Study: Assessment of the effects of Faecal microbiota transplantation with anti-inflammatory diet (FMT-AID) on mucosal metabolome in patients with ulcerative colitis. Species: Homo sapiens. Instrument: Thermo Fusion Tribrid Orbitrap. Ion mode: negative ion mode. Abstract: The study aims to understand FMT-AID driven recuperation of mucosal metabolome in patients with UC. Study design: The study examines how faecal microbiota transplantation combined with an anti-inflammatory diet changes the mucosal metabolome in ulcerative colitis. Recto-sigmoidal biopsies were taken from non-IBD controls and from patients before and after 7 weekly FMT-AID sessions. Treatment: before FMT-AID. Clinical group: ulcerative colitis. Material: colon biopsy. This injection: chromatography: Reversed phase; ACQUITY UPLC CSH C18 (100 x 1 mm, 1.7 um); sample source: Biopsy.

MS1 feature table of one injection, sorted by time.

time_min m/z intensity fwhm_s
0.14 91.0035 5.4e6 11
0.17 146.9385 3.8e5 11
0.23 91.0035 5.2e6 7
0.23 116.9284 1.6e6 11
0.29 173.9261 1.4e5 21
0.32 91.0035 5.1e6 7
0.32 89.0243 1.5e6 9
0.38 91.0035 5.2e6 21
0.41 116.9284 1.8e6 12
0.41 117.9285 2.1e5 23
0.44 100.9334 2.2e5 20
0.44 144.9233 2.1e5 20
0.47 115.9205 2.7e5 20
0.49 288.9366 7.8e5 5
0.49 130.9835 5.6e5 9
0.49 386.9394 3.1e5 5
0.49 275.9062 2.8e5 7
0.49 402.9168 2.3e5 7
0.49 132.9233 1.4e5 11
0.52 158.9785 5.3e6 9
0.52 226.9660 1.7e6 7
0.52 159.9792 6.5e5 9
0.52 178.9777 1.7e5 7
0.55 294.9535 8.9e5 7
0.55 378.9148 7.4e5 5
0.55 362.9410 6.9e5 9
0.55 394.8885 2.9e5 5
0.55 227.9668 2.1e5 7
0.55 446.9021 1.9e5 5
0.55 296.9511 1.3e5 5
0.58 112.9854 1.3e7 7
0.58 248.9606 3.3e6 7
0.58 264.9345 3.2e6 7
0.58 180.9730 1.8e6 9
0.58 316.9480 1.3e6 7
0.58 142.9960 1.9e5 7
0.61 112.9855 1.5e7 9
0.61 128.9594 4.0e6 7
0.61 196.9470 7.8e5 5
0.61 222.0497 5.3e5 7
0.61 130.9575 2.9e5 5
0.61 366.8679 1.4e5 5
0.64 154.0621 1.9e6 7
0.64 173.1043 1.1e6 5
0.64 241.0919 5.0e5 5
0.67 145.0618 8.6e6 7
0.67 225.0616 6.7e6 7
0.67 104.0351 2.6e6 7
0.67 140.0117 1.3e6 7
0.67 325.1253 1.2e6 5
0.67 298.1144 1.1e6 5
0.67 131.0461 9.8e5 7
0.67 284.0988 9.5e5 7
0.67 228.0643 7.6e5 7
0.67 127.0512 3.6e5 5
0.67 74.0246 2.7e5 7
0.67 239.0166 2.4e5 7
0.67 168.0430 2.2e5 9
0.70 146.0457 7.5e7 7
0.70 132.0301 3.4e7 7
0.70 124.0072 2.4e7 7
0.70 218.0312 1.3e7 5
0.70 219.0276 1.1e7 5
0.70 262.0382 9.7e6 5
0.70 263.0346 6.5e6 5
0.70 261.0418 5.7e6 5
0.70 221.0260 4.6e6 5
0.70 293.0665 4.3e6 5
0.70 128.0352 4.1e6 7
0.70 105.0170 4.0e6 7
0.70 292.0702 3.2e6 5
0.70 118.0508 3.2e6 7
0.70 177.0190 3.0e6 5
0.70 179.0560 2.7e6 9
0.70 306.0452 2.5e6 5
0.70 337.0735 2.3e6 5
0.70 175.0205 2.2e6 5
0.70 174.0241 2.2e6 7
0.70 336.0771 2.1e6 5
0.70 176.0226 2.1e6 5
0.70 205.0524 2.1e6 5
0.70 104.0207 2.0e6 7
0.70 102.0559 1.9e6 5
0.70 260.0455 1.9e6 5
0.70 305.0488 1.8e6 5
0.70 249.0218 1.7e6 7
0.70 307.0416 1.4e6 5
0.70 367.1054 1.3e6 5
0.70 380.0842 1.3e6 5
0.70 88.0402 9.3e5 9
0.70 173.0277 9.0e5 7
0.70 150.0261 8.1e5 5
0.70 232.0613 8.0e5 7
0.70 335.0807 8.0e5 5
0.70 304.0709 7.9e5 7
0.70 202.0788 7.6e5 9
0.70 304.0524 7.0e5 5
0.70 291.0738 6.9e5 5
0.70 319.0629 6.7e5 5
0.70 248.0247 6.7e5 5
0.70 214.0486 6.1e5 9
0.70 175.0262 5.6e5 5
0.70 115.0035 5.4e5 7
0.70 217.0492 5.3e5 5
0.70 379.0880 5.3e5 5
0.70 144.0473 5.2e5 7
0.70 204.0553 5.1e5 7
0.70 326.1094 4.8e5 5
0.70 299.1032 4.5e5 5
0.70 248.0631 4.1e5 5
0.70 161.0453 3.9e5 7
0.70 259.0599 3.8e5 5
0.70 203.0155 3.8e5 9
0.70 131.0135 3.4e5 5
0.70 362.0735 3.3e5 5
0.70 192.0347 3.2e5 5
0.70 424.0913 3.0e5 5
0.70 231.0490 3.0e5 5
0.70 113.0243 2.9e5 9
0.70 119.0348 2.9e5 11
0.70 366.1090 2.7e5 7
0.70 143.0349 2.7e5 9
0.70 147.0427 2.6e5 5
0.70 79.9572 2.5e5 7
0.70 189.0190 2.2e5 5
0.70 323.0776 2.0e5 9
0.70 407.0767 2.0e5 5
0.70 71.0136 2.0e5 9
0.70 103.0243 2.0e5 5
0.70 149.0240 1.9e5 11
0.70 114.0195 1.9e5 7
0.70 215.0419 1.7e5 5
0.70 188.0227 1.7e5 5
0.70 125.0066 1.6e5 7
0.70 356.1199 1.3e5 7
0.73 146.0458 4.1e7 7
0.73 140.9765 1.6e6 7
0.73 174.0883 1.5e6 7
0.73 285.0189 1.3e6 7
0.73 253.9906 1.3e6 5
0.73 254.9870 1.2e6 5
0.73 166.9729 1.1e6 5
0.73 221.9843 1.0e6 7
0.73 160.9354 7.1e5 9
0.73 165.9765 5.3e5 5
0.73 131.0825 4.7e5 9
0.73 139.9801 3.6e5 7
0.73 284.0226 2.9e5 5
0.73 221.0474 2.7e5 7
0.73 124.9815 2.6e5 7
0.73 101.0242 2.6e5 12
0.73 243.0388 2.5e5 7
0.73 122.9659 2.4e5 5
0.73 289.1155 2.4e5 7
0.73 209.0667 1.9e5 11
0.73 237.9887 1.8e5 7
0.73 397.1159 1.4e5 7
0.73 275.0551 1.4e5 9
0.76 215.0328 9.9e6 7
0.76 195.0510 2.3e6 9
0.76 80.9746 2.2e6 7
0.76 277.0331 1.6e6 9
0.76 244.0229 1.3e6 7
0.76 140.9938 1.2e6 7
0.76 241.0292 8.8e5 7
0.76 165.0404 8.4e5 11
0.76 245.0435 7.2e5 7
0.76 139.9974 6.5e5 7
0.76 466.1237 6.2e5 9
0.76 272.0654 5.4e5 9
0.76 193.0354 3.7e5 12
0.76 230.0072 3.5e5 7
0.76 96.9599 3.2e5 9
0.76 217.0163 2.7e5 7
0.76 247.0405 2.2e5 5
0.76 159.9390 1.4e5 9
0.76 397.0797 1.4e5 5
0.79 377.0858 5.6e6 9
0.79 439.0860 3.8e6 9
0.79 256.0595 1.8e6 9
0.79 387.1145 1.5e6 7
0.79 135.0298 1.1e6 9
0.79 185.0222 6.5e5 7
0.79 130.0621 5.5e5 5
0.79 341.1090 4.8e5 7
0.79 423.0914 4.2e5 7
0.79 447.0717 3.6e5 7
0.79 203.0673 2.6e5 7
0.79 187.0193 2.0e5 7
0.79 266.0883 1.6e5 9
0.79 233.0780 1.5e5 7
0.79 260.0890 1.5e5 9
0.79 166.0388 1.5e5 5
0.82 197.8080 1.2e7 7
0.82 195.8111 1.0e7 7
0.82 201.8020 1.3e6 7
0.82 171.0427 9.8e5 11
0.82 537.0631 8.6e5 9
0.82 160.8420 6.6e5 7
0.82 193.8157 6.3e5 7
0.82 162.8390 5.7e5 7
0.82 318.0597 4.8e5 9
0.82 267.0724 2.4e5 14
0.82 196.8114 2.2e5 5
0.82 368.0594 2.0e5 7
0.82 164.8361 1.6e5 7
0.82 172.8425 1.4e5 7
0.85 91.0035 3.1e6 12
0.85 105.0192 5.0e5 9
0.85 132.0124 2.9e5 11
0.85 274.1047 2.1e5 7
0.85 229.9895 1.4e5 5
0.85 372.0816 1.4e5 7
0.88 96.9695 8.9e6 11
0.88 191.0198 2.0e6 18
0.88 601.1391 1.7e6 9
0.88 173.0400 1.5e6 7
0.88 147.0298 1.4e6 18
0.88 539.1387 1.4e6 9
0.88 78.9589 1.2e6 26
0.88 209.0303 1.1e6 16
0.88 425.0809 9.5e5 7
0.88 129.0192 8.9e5 18
0.88 181.0718 7.9e5 7
0.88 142.9750 7.2e5 21
0.88 699.1163 5.7e5 9
0.88 523.0579 4.9e5 7
0.88 549.1677 2.9e5 7
0.88 172.0463 2.4e5 7
0.88 291.0125 1.8e5 11
0.88 333.0594 1.7e5 21
0.88 273.0019 1.6e5 11
0.91 308.0989 1.7e6 16
0.91 259.0226 1.2e6 21
0.91 307.0074 6.5e5 14
0.91 288.9968 6.1e5 14
0.91 273.0383 1.6e5 25
0.91 344.0756 1.5e5 14
0.91 241.0122 1.3e5 14
0.94 194.9466 8.6e6 16
0.94 96.9695 8.2e6 5
0.94 80.9746 3.2e6 11
0.94 176.9360 3.2e6 16
0.94 292.9236 3.0e6 12
0.94 134.8945 2.0e6 18
0.94 406.0757 8.4e5 12
0.94 356.9995 6.0e5 16
0.94 136.8916 5.9e5 18
0.94 276.9287 4.2e5 16
0.94 412.8825 3.1e5 12
0.94 390.9005 2.8e5 12
0.94 180.8999 2.3e5 14
0.94 135.8947 2.2e5 16
0.94 115.9206 1.7e5 14
0.94 259.0134 1.7e5 18
0.94 100.9335 1.5e5 16
0.94 504.0528 1.5e5 12
0.94 144.9234 1.5e5 14
0.96 132.9462 2.4e6 14
0.96 178.9516 1.3e6 18
0.96 134.9432 8.1e5 25
0.96 196.8949 5.4e5 16
0.96 314.9056 3.7e5 16
0.96 160.9410 3.1e5 18
0.96 194.9378 2.2e5 16
1.02 96.9695 5.7e6 9
1.02 80.9746 3.3e6 9
1.02 132.9463 2.0e6 11
1.02 116.9513 2.1e5 23
1.02 259.8084 1.7e5 41
1.05 133.0142 1.0e7 11
1.05 91.0035 2.7e6 7
1.05 115.0036 6.2e5 12
1.05 230.9913 4.7e5 9
1.05 275.0219 3.1e5 7
1.05 110.9851 2.6e5 35
1.05 153.8685 2.4e5 41
1.05 243.8134 2.1e5 32
1.05 241.8163 2.0e5 32
1.05 257.8113 1.8e5 42
1.05 155.8656 1.6e5 37
1.05 252.9733 1.6e5 7
1.08 96.9695 6.8e6 14
1.08 80.9746 3.1e6 9
1.08 275.0887 1.8e6 7
1.08 146.0458 5.4e5 7
1.08 373.0656 4.4e5 5
1.08 192.0337 1.4e5 7
1.11 89.0243 2.2e6 7
1.11 187.1089 2.0e5 7
1.14 91.0035 3.0e6 14
1.14 167.0210 1.6e6 5
1.14 152.0352 1.3e6 7
1.14 111.0199 7.1e5 16
1.14 278.0551 5.7e5 7
1.14 264.9982 2.5e5 5
1.14 153.0193 2.3e5 12
1.14 250.0124 2.0e5 7
1.14 280.0522 1.8e5 7
1.14 243.0624 1.4e5 7
1.17 89.0243 2.5e6 7
1.17 197.0221 2.8e5 34
1.23 89.0243 4.7e6 5
1.26 213.8893 3.4e5 27
1.26 187.0420 2.4e5 12
1.29 89.0243 7.0e6 9
1.29 96.9695 4.4e6 14
1.29 199.0377 8.0e5 41
1.29 115.0207 1.8e5 14
1.32 89.0243 6.6e6 11
1.32 135.0311 1.4e6 9
1.32 187.0014 4.6e5 16
1.32 171.0080 2.1e5 9
1.32 156.9252 1.4e5 39
1.35 297.0148 1.6e5 37
1.38 96.9695 4.4e6 14
1.38 154.9282 4.1e5 39
1.38 216.9285 2.7e5 21
1.50 89.0243 4.7e6 18
1.50 146.9830 1.6e5 23
1.52 80.9746 1.5e6 20
1.52 174.0408 5.8e5 14
1.58 91.0035 3.7e6 18
1.58 80.9746 1.5e6 9
1.64 135.0311 2.1e6 11
1.67 197.8081 5.4e6 53
1.67 91.0035 3.7e6 5
1.67 199.8050 2.5e6 55
1.70 195.8112 4.4e6 51
1.70 91.0036 3.5e6 9
1.70 167.0211 1.7e6 14
1.70 89.0243 1.4e6 9
1.70 80.9747 1.2e6 9
1.70 201.8021 5.6e5 55
1.70 183.0160 3.0e5 27
1.70 193.8157 2.6e5 55
1.70 215.8686 1.6e5 28
1.73 94.9249 1.3e5 21
1.76 92.9279 2.1e5 23
1.79 89.0243 1.7e6 14
1.79 128.0352 6.2e5 5
1.79 171.0079 5.5e5 14
1.79 75.0086 4.5e5 9
1.79 164.9273 1.4e5 28
1.82 135.0311 5.3e6 14
1.85 205.8397 6.1e5 27
1.85 209.8339 2.0e5 27
1.85 105.0192 1.4e5 30
1.91 185.9940 4.0e5 12
1.91 223.8489 2.3e5 14
1.91 221.8518 2.2e5 14
1.91 164.0120 1.6e5 11
1.94 128.0352 1.1e7 12
1.94 191.0198 1.3e6 28
1.94 288.8770 6.2e5 11
1.94 129.0385 5.6e5 12
1.94 264.0740 2.0e5 12
1.94 292.8711 1.9e5 11
1.94 226.0123 1.5e5 12
1.94 218.8172 1.4e5 9
1.94 220.8143 1.3e5 9
1.97 116.9284 9.5e5 20
1.97 151.0260 8.7e5 5
1.97 257.8193 3.8e5 12
1.97 255.8223 3.7e5 12
1.97 279.0600 1.9e5 11
1.97 257.0781 1.8e5 11
2.00 196.0227 3.9e5 16
2.00 160.0614 2.4e5 11
2.00 289.9369 2.4e5 25
2.06 91.0035 4.4e6 25
2.09 89.0242 1.5e6 7
2.09 116.9284 1.1e6 9
2.09 115.0035 7.4e5 9
2.09 214.9882 1.5e5 9
2.12 91.0035 4.2e6 9
2.12 225.0170 4.6e5 11
2.12 242.0072 1.4e5 11
2.21 117.0192 3.0e6 9
2.21 115.0035 8.4e5 18
2.21 73.0293 1.6e5 11
2.24 151.0260 6.5e6 14
2.24 159.0662 3.2e6 14
2.24 205.0718 9.6e5 14
2.24 219.0136 2.0e5 18
2.24 214.0218 1.8e5 20
2.32 372.1049 3.9e5 9
2.32 395.0958 1.4e5 18
2.35 359.0734 1.6e5 23
2.41 91.0035 4.6e6 23
2.41 89.0242 1.6e6 23
2.41 248.0541 4.1e5 21
2.41 180.0666 3.7e5 16
2.41 383.1226 2.9e5 12
2.41 361.0890 1.3e5 18
2.44 175.0247 9.9e5 11
2.44 166.9985 3.2e5 110
2.53 306.0580 1.8e6 27
2.53 130.0508 6.6e5 12
2.53 112.9855 6.2e5 11
